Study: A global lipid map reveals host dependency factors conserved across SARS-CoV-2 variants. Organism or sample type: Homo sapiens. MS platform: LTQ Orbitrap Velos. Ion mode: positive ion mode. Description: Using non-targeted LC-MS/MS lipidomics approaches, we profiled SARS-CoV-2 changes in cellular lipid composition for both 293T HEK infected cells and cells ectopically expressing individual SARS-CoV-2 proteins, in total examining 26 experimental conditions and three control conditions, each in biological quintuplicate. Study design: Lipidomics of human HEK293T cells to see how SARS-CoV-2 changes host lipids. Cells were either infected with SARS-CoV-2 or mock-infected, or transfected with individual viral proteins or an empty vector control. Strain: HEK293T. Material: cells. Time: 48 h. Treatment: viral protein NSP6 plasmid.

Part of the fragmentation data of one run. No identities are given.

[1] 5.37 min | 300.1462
- 283.2997 [100]
- 282.2491 [98]
- 268.3063 [54]
- 269.2793 [15]
- 239.2763 [14]
- 281.1443 [9]
- 109.1264 [8]
- 182.1869 [7]
- 181.0742 [7]
- 256.0906 [7]
- 241.2305 [7]
- 165.1487 [5]
- 224.9981 [5]
- 257.0069 [4]
- 129.0728 [3]
- 90.0926 [2]
- 258.9261 [2]
- 131.0516 [2]
- 188.1921 [1]
- 258.1825 [1]

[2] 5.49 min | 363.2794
- 266.2494 [100]
- 302.2263 [47]
- 363.2792 [17]
- 327.3019 [8]
- 266.2910 [2]
- 266.1962 [1]
- 133.0870 [1]

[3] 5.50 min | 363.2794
- 302.1887 [100]
- 327.2981 [38]
- 266.2466 [25]
- 195.2003 [5]
- 247.0824 [2]
- 149.0438 [2]
- 99.1168 [2]
- 89.0816 [1]
- 132.9908 [1]
- 265.2504 [1]

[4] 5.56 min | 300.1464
- 300.1465 [100]
- 240.2332 [1]
- 203.1029 [1]
- 194.8375 [1]
- 221.0249 [1]
- 230.2315 [1]
- 287.3175 [1]

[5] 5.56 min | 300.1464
- 238.2966 [100]
- 283.3241 [50]
- 282.2939 [38]
- 186.1697 [10]
- 227.2324 [9]
- 280.3291 [8]
- 272.3140 [6]
- 185.1898 [5]
- 81.0132 [5]
- 123.1111 [4]
- 93.0297 [4]
- 241.2506 [3]
- 99.1196 [3]
- 117.1051 [3]
- 263.1468 [3]
- 70.0400 [2]
- 242.2269 [2]
- 242.9152 [1]

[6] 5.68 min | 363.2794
- 266.2492 [100]
- 302.2260 [60]
- 363.2787 [16]
- 327.3022 [10]
- 149.0241 [2]

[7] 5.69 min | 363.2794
- 302.2190 [100]
- 327.2908 [38]
- 266.2474 [19]
- 247.2213 [2]
- 265.2251 [2]

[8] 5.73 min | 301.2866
- 240.2336 [100]
- 301.2869 [14]

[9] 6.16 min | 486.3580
- 469.4167 [100]
- 399.2468 [43]
- 468.4472 [13]
- 360.3037 [2]
- 359.3012 [2]
- 467.5557 [2]
- 470.1539 [1]

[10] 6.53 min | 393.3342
- 375.3907 [100]
- 172.2147 [37]
- 155.0753 [28]
- 333.2482 [19]
- 239.2671 [17]
- 121.1522 [16]
- 376.2193 [15]
- 151.0892 [12]
- 243.1613 [11]
- 274.2737 [8]
- 223.2722 [7]
- 361.4315 [7]
- 349.2459 [7]
- 225.2819 [7]
- 251.2284 [6]
- 219.9815 [6]
- 273.2609 [6]
- 159.1506 [6]
- 293.3048 [5]
- 345.4134 [5]
- 279.2245 [5]
- 86.0410 [5]

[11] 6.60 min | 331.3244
- 270.2714 [100]
- 269.2683 [27]
- 268.2650 [14]
- 131.9489 [1]

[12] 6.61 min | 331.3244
- 269.2936 [100]
- 270.2786 [33]
- 268.3197 [17]

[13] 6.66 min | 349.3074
- 246.8730 [100]
- 310.7642 [97]
- 235.2453 [68]
- 195.1680 [64]
- 151.0494 [54]
- 291.2734 [52]
- 167.0364 [51]
- 81.0909 [37]
- 237.2500 [37]
- 260.2205 [31]
- 221.0810 [27]
- 143.0793 [27]
- 332.4132 [20]
- 233.1582 [19]
- 288.9874 [17]
- 166.0496 [16]
- 251.1192 [13]
- 159.1776 [13]
- 303.0335 [12]
- 88.1020 [11]
- 264.8426 [6]
- 261.0428 [5]

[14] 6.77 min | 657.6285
- 329.2653 [100]
- 597.2797 [27]
- 640.8583 [21]
- 575.3619 [17]
- 639.7495 [16]
- 599.4538 [16]
- 590.6699 [15]
- 598.4632 [12]
- 622.4758 [8]
- 611.4590 [8]
- 573.3317 [7]
- 641.6654 [7]
- 542.3415 [6]
- 583.9619 [6]
- 572.1275 [6]
- 638.4942 [5]
- 538.4835 [5]
- 570.5573 [5]
- 321.2209 [4]
- 329.8732 [4]
- 591.3753 [4]
- 539.1355 [4]

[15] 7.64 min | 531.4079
- 184.0743 [100]
- 185.0779 [38]
- 186.0788 [25]
- 104.1076 [3]
- 184.0984 [3]
- 531.4066 [2]
- 513.3945 [2]
- 105.1106 [1]
- 185.1020 [1]

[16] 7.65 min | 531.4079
- 184.0414 [100]
- 512.4615 [69]
- 513.4650 [42]
- 185.0360 [34]
- 186.0412 [12]
- 125.0210 [2]

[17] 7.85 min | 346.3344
- 272.3011 [100]
- 254.3008 [65]
- 135.1381 [30]
- 156.1433 [24]
- 328.3759 [24]
- 121.1559 [22]
- 172.0907 [21]
- 149.1551 [16]
- 173.1879 [10]
- 95.1272 [9]
- 253.3144 [9]
- 107.1114 [7]
- 109.1077 [6]
- 96.0928 [6]
- 150.1974 [6]
- 84.0962 [6]
- 136.1712 [6]
- 127.0452 [5]
- 143.0597 [5]
- 79.0365 [4]
- 123.1288 [3]
- 129.1136 [3]

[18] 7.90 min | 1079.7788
- 492.3105 [100]
- 104.1076 [66]
- 551.3844 [46]
- 146.9827 [3]
- 491.3036 [2]
- 492.4152 [2]
- 493.3133 [2]
- 346.3352 [2]
- 492.1861 [1]
- 184.0744 [1]
- 543.4203 [1]

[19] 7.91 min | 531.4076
- 184.0743 [100]
- 104.1075 [41]
- 185.0779 [26]
- 512.3945 [10]
- 105.1107 [10]
- 531.4084 [7]
- 186.0785 [6]
- 513.3975 [2]
- 258.1115 [2]
- 347.3383 [2]
- 184.1046 [1]
- 453.3206 [1]

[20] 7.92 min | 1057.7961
- 529.4020 [100]
- 184.0742 [84]
- 104.1075 [57]
- 511.3913 [15]
- 258.1115 [3]
- 346.3350 [2]
- 530.4046 [2]
- 528.3956 [2]
- 184.0984 [1]
- 529.5200 [1]
- 543.4175 [1]
- 125.0004 [1]

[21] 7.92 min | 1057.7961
- 529.7018 [100]
- 632.5709 [17]
- 511.4904 [13]
- 528.6629 [5]
- 543.5012 [5]
- 631.5998 [2]
- 530.4789 [1]

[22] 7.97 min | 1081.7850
- 104.1075 [100]
- 493.3138 [69]
- 492.3102 [59]
- 494.3165 [43]
- 552.3885 [37]
- 551.3840 [26]
- 553.3901 [26]
- 105.1109 [18]
- 146.9824 [5]
- 1052.1927 [3]
- 767.1661 [2]
- 854.2245 [2]
- 1062.8165 [2]
- 1022.2247 [2]
- 324.0388 [2]
- 591.4490 [2]
- 976.0510 [2]
- 773.6128 [2]
- 304.7594 [2]
- 312.8132 [2]
- 465.3451 [2]
- 1022.4247 [2]

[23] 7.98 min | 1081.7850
- 552.3923 [100]
- 553.3942 [65]
- 551.3674 [64]
- 492.3051 [23]
- 493.3131 [18]
- 494.2822 [10]
- 544.5832 [5]
- 545.4870 [4]
- 634.5329 [4]
- 543.4611 [3]
- 633.5657 [3]
- 632.6122 [2]
- 495.2288 [1]

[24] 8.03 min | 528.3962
- 184.0742 [100]
- 104.1074 [59]
- 528.3972 [54]
- 510.3845 [12]
- 345.3281 [4]
- 258.1120 [3]
- 125.0001 [1]

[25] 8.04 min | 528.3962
- 510.3790 [100]
- 184.0323 [38]
- 511.3355 [12]
- 509.4944 [3]
- 496.9878 [2]
- 470.2223 [2]

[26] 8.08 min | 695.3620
- 613.2147 [100]
- 635.4493 [71]
- 677.3369 [54]
- 634.3322 [50]
- 676.4611 [43]
- 438.1332 [24]
- 183.9825 [19]
- 403.1057 [18]
- 645.5562 [16]
- 632.2227 [14]
- 637.1797 [13]
- 537.7410 [13]
- 473.5397 [12]
- 531.3605 [11]
- 441.3245 [11]
- 508.4252 [11]
- 429.3136 [11]
- 636.4934 [10]
- 283.0581 [10]
- 589.2568 [10]
- 596.4028 [10]
- 409.4539 [10]

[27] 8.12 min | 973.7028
- 487.2845 [100]
- 469.3149 [18]
- 346.2877 [14]
- 912.5819 [4]
- 426.3535 [2]
- 913.4119 [1]
- 955.7620 [1]

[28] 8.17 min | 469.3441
- 469.3449 [100]
- 155.0113 [71]
- 315.3408 [41]
- 272.2980 [33]
- 413.0583 [31]
- 239.0473 [19]
- 254.2868 [11]
- 156.0168 [10]
- 346.3335 [10]
- 227.0475 [7]
- 180.0424 [7]
- 348.3412 [6]
- 426.2992 [5]
- 409.1288 [4]
- 159.0807 [4]
- 440.3148 [4]
- 253.1668 [4]
- 173.1781 [4]
- 315.6637 [4]
- 387.0439 [4]
- 157.0115 [4]
- 97.9786 [3]

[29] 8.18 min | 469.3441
- 426.2229 [100]
- 272.2543 [11]
- 451.3526 [11]
- 315.3692 [9]
- 413.0717 [9]
- 154.9720 [3]
- 346.3415 [3]
- 450.4061 [3]
- 424.7013 [3]
- 440.3114 [2]
- 408.4009 [2]
- 452.4788 [2]
- 286.3144 [2]
- 213.1152 [1]
- 426.9997 [1]
- 349.2923 [1]

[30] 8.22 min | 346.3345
- 328.3788 [100]
- 298.3167 [83]
- 254.2561 [54]
- 95.1031 [27]
- 271.3173 [20]
- 149.1681 [17]
- 122.0223 [14]
- 121.0788 [13]
- 96.0856 [13]
- 163.1196 [13]
- 161.1160 [12]
- 79.0994 [11]
- 329.3615 [10]
- 109.0632 [10]
- 123.0745 [9]
- 107.1229 [9]
- 237.2532 [9]
- 128.0851 [8]
- 137.0876 [8]
- 116.1498 [8]
- 100.1246 [7]
- 285.3333 [7]
